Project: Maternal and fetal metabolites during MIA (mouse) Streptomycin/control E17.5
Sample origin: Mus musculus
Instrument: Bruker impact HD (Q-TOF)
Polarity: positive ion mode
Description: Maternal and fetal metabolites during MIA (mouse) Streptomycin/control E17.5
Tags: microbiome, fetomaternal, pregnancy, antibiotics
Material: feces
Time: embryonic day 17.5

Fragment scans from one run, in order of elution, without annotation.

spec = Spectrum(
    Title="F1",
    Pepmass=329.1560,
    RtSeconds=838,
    data={90.9742: 8, 107.0815: 6, 125.0611: 6, 137.0624: 5, 146.9147: 7, 149.0582: 5, 154.9968: 7, 158.9672: 5, 161.1058: 6, 162.9069: 7, 176.9874: 6, 183.1341: 7, 199.0908: 5, 243.8787: 4, 255.0579: 4, 262.8946: 10, 263.8948: 5, 275.1912: 5, 283.1487: 12, 286.3104: 4, 302.8219: 4, 329.1578: 100}
)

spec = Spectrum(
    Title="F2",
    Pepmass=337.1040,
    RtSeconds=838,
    data={181.0830: 8, 183.9806: 11, 190.9516: 14, 221.1984: 12, 228.1005: 10, 290.2322: 10, 298.9723: 11, 301.1378: 5, 319.1355: 15, 335.1469: 5, 335.1739: 14, 335.2243: 11, 335.3067: 8, 337.1066: 100}
)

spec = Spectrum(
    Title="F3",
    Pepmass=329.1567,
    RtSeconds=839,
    data={83.0099: 6, 90.9749: 6, 125.9984: 4, 158.9610: 5, 184.1755: 6, 233.0075: 6, 238.8370: 6, 240.2651: 5, 245.8856: 6, 248.9789: 4, 262.8951: 9, 263.8730: 5, 263.8880: 7, 265.9645: 5, 281.8476: 4, 281.9705: 6, 283.1492: 5, 286.3064: 4, 327.1404: 5, 327.1922: 5, 327.2156: 4, 329.1570: 100}
)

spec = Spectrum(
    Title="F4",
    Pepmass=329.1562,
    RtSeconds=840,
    data={90.9819: 14, 91.9824: 8, 158.9612: 8, 163.9832: 7, 178.1614: 7, 184.2025: 8, 190.8987: 10, 228.2078: 12, 237.9130: 12, 254.1442: 7, 261.8904: 9, 262.8969: 11, 263.8891: 14, 265.2575: 9, 270.2664: 8, 279.9854: 9, 282.1783: 7, 286.3185: 16, 304.8480: 10, 327.0231: 9, 327.1590: 17, 329.1560: 100}
)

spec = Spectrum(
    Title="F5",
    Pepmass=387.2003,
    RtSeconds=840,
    data={80.9475: 5, 117.9594: 4, 125.0945: 8, 133.0996: 8, 135.0021: 4, 148.9355: 5, 165.0953: 7, 182.0184: 4, 190.0603: 10, 231.0333: 5, 240.9661: 8, 241.0983: 6, 255.0482: 4, 283.1521: 6, 318.2417: 4, 341.1911: 18, 355.2894: 7, 363.2151: 5, 382.2076: 5, 385.2087: 5, 385.2561: 38, 387.1999: 100}
)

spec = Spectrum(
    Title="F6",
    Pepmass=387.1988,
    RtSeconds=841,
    data={80.9453: 5, 172.2018: 5, 195.9933: 8, 216.9214: 7, 269.1784: 5, 283.1673: 3, 309.1664: 4, 311.1451: 5, 321.0394: 3, 323.2286: 4, 341.1855: 13, 345.2535: 2, 356.9350: 2, 369.1738: 4, 381.1934: 3, 385.2010: 10, 385.2571: 55, 387.1992: 100}
)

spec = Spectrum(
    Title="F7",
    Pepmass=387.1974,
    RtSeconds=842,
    data={159.1203: 6, 169.1318: 6, 203.0151: 3, 203.0576: 4, 241.1125: 5, 247.0433: 4, 258.9356: 5, 304.9715: 4, 338.3430: 4, 339.3497: 4, 341.1982: 11, 342.1898: 3, 379.8364: 5, 385.1561: 4, 385.2613: 25, 385.3562: 4, 387.1984: 100}
)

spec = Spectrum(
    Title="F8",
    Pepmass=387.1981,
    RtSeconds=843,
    data={80.9516: 5, 87.0419: 3, 95.0846: 3, 140.0426: 4, 158.9685: 3, 159.1157: 3, 162.0463: 3, 210.8362: 3, 264.1453: 3, 295.1917: 3, 315.2325: 3, 339.3465: 5, 340.2375: 4, 341.1930: 15, 346.9823: 2, 365.9453: 3, 367.1506: 3, 370.7498: 4, 384.9704: 4, 385.2543: 28, 385.2911: 12, 387.1960: 100}
)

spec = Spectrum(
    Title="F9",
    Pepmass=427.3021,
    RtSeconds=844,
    data={121.1014: 5, 128.9602: 5, 149.0921: 4, 165.0654: 8, 165.0924: 5, 167.0740: 6, 175.1144: 5, 191.1803: 4, 201.1267: 5, 207.2144: 4, 214.2208: 8, 246.0642: 5, 273.0705: 5, 279.2021: 6, 298.1309: 3, 317.2263: 4, 336.3230: 4, 362.2730: 4, 379.9830: 7, 424.8951: 5, 425.4696: 4, 427.3001: 100}
)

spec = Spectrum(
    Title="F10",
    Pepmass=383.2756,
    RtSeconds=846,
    data={85.1030: 10, 90.9780: 12, 114.0897: 11, 132.9926: 11, 170.1909: 12, 197.0830: 9, 216.8984: 7, 275.2756: 8, 283.0732: 8, 303.0565: 11, 303.1062: 10, 307.2227: 6, 311.1459: 6, 317.0017: 11, 326.1652: 5, 338.3108: 8, 340.2856: 13, 341.1946: 18, 364.2377: 10, 381.1667: 7, 381.2306: 15, 383.2762: 100}
)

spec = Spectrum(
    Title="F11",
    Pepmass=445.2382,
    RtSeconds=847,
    data={97.1017: 6, 173.0845: 6, 187.0345: 4, 191.0971: 5, 206.1165: 5, 234.0228: 4, 235.1330: 6, 237.1409: 2, 262.1077: 3, 301.1566: 3, 341.1964: 5, 344.1793: 4, 370.3479: 5, 399.2368: 4, 402.2231: 3, 442.3185: 5, 443.2368: 2, 443.3021: 7, 443.3374: 9, 445.2420: 100}
)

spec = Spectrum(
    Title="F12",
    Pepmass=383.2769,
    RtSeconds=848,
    data={87.0453: 11, 137.0903: 6, 174.9907: 5, 218.1918: 9, 239.1447: 8, 278.9408: 8, 301.0318: 5, 307.1494: 7, 338.3387: 10, 341.1997: 8, 355.2085: 7, 383.2742: 100}
)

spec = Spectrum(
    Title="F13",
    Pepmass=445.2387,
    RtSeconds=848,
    data={81.0689: 9, 132.0882: 5, 140.0677: 6, 149.0643: 10, 177.0757: 9, 184.0705: 7, 189.1073: 4, 203.1110: 5, 205.1189: 5, 206.1225: 6, 238.9501: 7, 248.9515: 5, 271.1086: 6, 283.0178: 6, 289.2910: 7, 299.2346: 5, 399.2242: 5, 404.1699: 7, 412.3216: 5, 419.9564: 4, 443.3255: 27, 445.2415: 100}
)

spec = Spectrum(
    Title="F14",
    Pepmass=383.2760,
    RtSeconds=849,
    data={133.9750: 5, 161.1303: 4, 162.9972: 7, 266.1442: 6, 273.1317: 5, 295.1083: 4, 318.9172: 3, 328.8726: 4, 337.2202: 5, 341.1984: 5, 378.6590: 3, 381.0994: 4, 381.2306: 4, 381.3868: 4, 383.2802: 100}
)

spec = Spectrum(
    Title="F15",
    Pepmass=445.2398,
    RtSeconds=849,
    data={80.9489: 4, 121.1016: 6, 122.1029: 5, 124.0838: 4, 174.9868: 4, 178.0876: 6, 183.1349: 5, 188.9068: 5, 206.8891: 6, 231.1372: 4, 250.1518: 4, 288.1478: 9, 307.2970: 4, 341.1889: 4, 399.2378: 11, 400.2465: 10, 417.3821: 5, 417.7727: 4, 443.2032: 9, 443.2977: 13, 443.3386: 14, 445.2392: 100}
)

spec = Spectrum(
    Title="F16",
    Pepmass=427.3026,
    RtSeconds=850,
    data={90.9759: 6, 91.0055: 8, 121.0990: 5, 135.1161: 9, 158.9873: 5, 165.0891: 13, 174.9860: 7, 205.0083: 6, 229.1533: 6, 251.1471: 8, 257.2222: 7, 258.8217: 8, 258.8882: 6, 339.1833: 5, 366.3109: 6, 386.2309: 6, 387.1796: 9, 400.6865: 8, 424.4516: 5, 425.1977: 6, 425.2966: 12, 427.3036: 100}
)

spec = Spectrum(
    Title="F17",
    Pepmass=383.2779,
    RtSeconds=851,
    data={87.0415: 6, 102.0579: 11, 133.9751: 7, 164.0804: 7, 170.1536: 8, 182.0833: 8, 184.8891: 9, 188.9823: 11, 191.1787: 7, 203.1246: 6, 216.9203: 9, 217.0833: 6, 281.1346: 7, 293.2935: 8, 323.2549: 7, 338.3403: 24, 341.2010: 21, 353.1703: 9, 353.2083: 8, 381.2361: 9, 381.3392: 11, 383.2793: 100}
)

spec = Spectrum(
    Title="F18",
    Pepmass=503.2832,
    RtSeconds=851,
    data={101.0711: 5, 121.1011: 5, 166.0608: 5, 241.2334: 6, 265.2538: 5, 280.2970: 4, 295.1861: 5, 307.1492: 6, 350.0216: 4, 353.2259: 6, 369.2785: 7, 433.2121: 4, 448.4953: 5, 449.0010: 6, 457.2831: 10, 473.0357: 4, 500.3752: 8, 500.4395: 8, 501.0454: 4, 501.2981: 4, 501.3332: 7, 503.2878: 100}
)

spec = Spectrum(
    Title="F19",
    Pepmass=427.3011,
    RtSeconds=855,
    data={80.9504: 5, 85.1013: 6, 121.0982: 4, 159.0762: 5, 159.1194: 5, 163.1141: 4, 165.0889: 11, 168.1339: 7, 170.9964: 8, 186.1006: 4, 190.9032: 4, 191.0955: 5, 220.8660: 5, 268.0665: 8, 269.1791: 7, 304.2349: 4, 357.1476: 5, 423.9441: 4, 424.4554: 4, 425.1526: 4, 425.2188: 11, 427.3063: 100}
)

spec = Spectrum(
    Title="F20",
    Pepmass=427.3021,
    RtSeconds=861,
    data={82.9449: 8, 91.0449: 12, 152.0759: 10, 165.0782: 17, 165.1039: 11, 190.9204: 8, 191.1075: 9, 191.1812: 9, 209.0676: 7, 211.0985: 7, 240.0960: 9, 256.9006: 13, 290.1170: 11, 301.1379: 10, 310.8354: 7, 358.1994: 8, 371.1707: 14, 386.7706: 11, 425.2353: 16, 425.2798: 18, 425.3337: 8, 427.2968: 100}
)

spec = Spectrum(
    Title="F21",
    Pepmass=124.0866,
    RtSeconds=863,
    data={83.0591: 1, 124.0869: 100}
)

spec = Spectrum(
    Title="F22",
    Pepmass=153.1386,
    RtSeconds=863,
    data={116.9732: 5, 153.1397: 100}
)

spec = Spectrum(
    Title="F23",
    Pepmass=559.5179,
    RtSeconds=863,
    data={200.0563: 2, 203.1378: 2, 213.1749: 2, 294.2834: 10, 378.1995: 2, 457.2871: 1, 473.2817: 2, 503.2775: 2, 517.3414: 3, 523.0176: 2, 538.3440: 2, 540.4852: 3, 541.2786: 2, 541.4997: 2, 546.4764: 2, 556.3644: 6, 556.4424: 2, 556.4960: 3, 556.5324: 2, 556.8801: 2, 557.3608: 2, 559.5189: 100}
)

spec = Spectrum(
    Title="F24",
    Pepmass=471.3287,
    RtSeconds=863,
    data={115.9594: 6, 138.8959: 3, 148.9407: 4, 225.9305: 3, 333.0062: 2, 336.2065: 4, 387.3192: 5, 400.9141: 3, 402.9855: 2, 415.2160: 5, 427.2551: 4, 427.3127: 3, 429.2924: 3, 453.8195: 4, 466.9490: 3, 468.3778: 4, 468.4144: 4, 469.1674: 7, 469.2693: 6, 469.3318: 6, 469.3857: 5, 471.3281: 100}
)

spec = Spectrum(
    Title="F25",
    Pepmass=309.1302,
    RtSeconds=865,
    data={140.9038: 12, 149.1386: 8, 189.0008: 6, 224.8524: 3, 295.1768: 5, 307.1096: 5, 307.1422: 6, 307.1933: 11, 309.1303: 100}
)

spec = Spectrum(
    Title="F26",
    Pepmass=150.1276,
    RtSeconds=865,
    data={91.0515: 13, 104.0237: 7, 107.0845: 6, 132.0555: 11, 135.1054: 12, 150.1250: 100}
)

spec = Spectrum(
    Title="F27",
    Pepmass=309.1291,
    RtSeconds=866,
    data={80.9491: 8, 139.0403: 7, 140.9606: 7, 205.0823: 4, 235.1664: 7, 266.2937: 7, 268.3121: 10, 289.2643: 8, 300.1248: 8, 303.3152: 3, 307.1580: 8, 307.1882: 11, 307.2634: 8, 309.1293: 100}
)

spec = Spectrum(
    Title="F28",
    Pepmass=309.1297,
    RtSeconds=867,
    data={80.9477: 9, 82.9483: 5, 128.9405: 5, 138.9087: 3, 156.9083: 6, 165.0511: 5, 172.9763: 6, 175.0483: 7, 181.0425: 4, 229.0960: 3, 268.9976: 11, 270.0661: 5, 270.2758: 3, 307.1788: 3, 307.2274: 4, 309.1305: 100}
)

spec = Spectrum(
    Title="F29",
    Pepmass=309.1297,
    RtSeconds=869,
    data={90.9742: 7, 107.9657: 8, 123.0647: 5, 140.9678: 5, 180.1849: 9, 180.8641: 5, 247.1463: 11, 283.9951: 5, 306.0878: 7, 307.1919: 5, 309.1312: 100}
)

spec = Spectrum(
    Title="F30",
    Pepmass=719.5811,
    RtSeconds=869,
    data={81.0350: 3, 99.0734: 2, 117.0915: 5, 119.0861: 3, 176.9949: 3, 215.1478: 4, 258.1718: 2, 272.8308: 2, 376.3403: 2, 380.2464: 2, 396.2237: 3, 431.5123: 3, 508.8971: 2, 583.9465: 2, 648.4160: 12, 649.4272: 7, 650.4198: 4, 651.5581: 2, 712.5204: 2, 716.4161: 10, 717.3962: 3, 719.5795: 100}
)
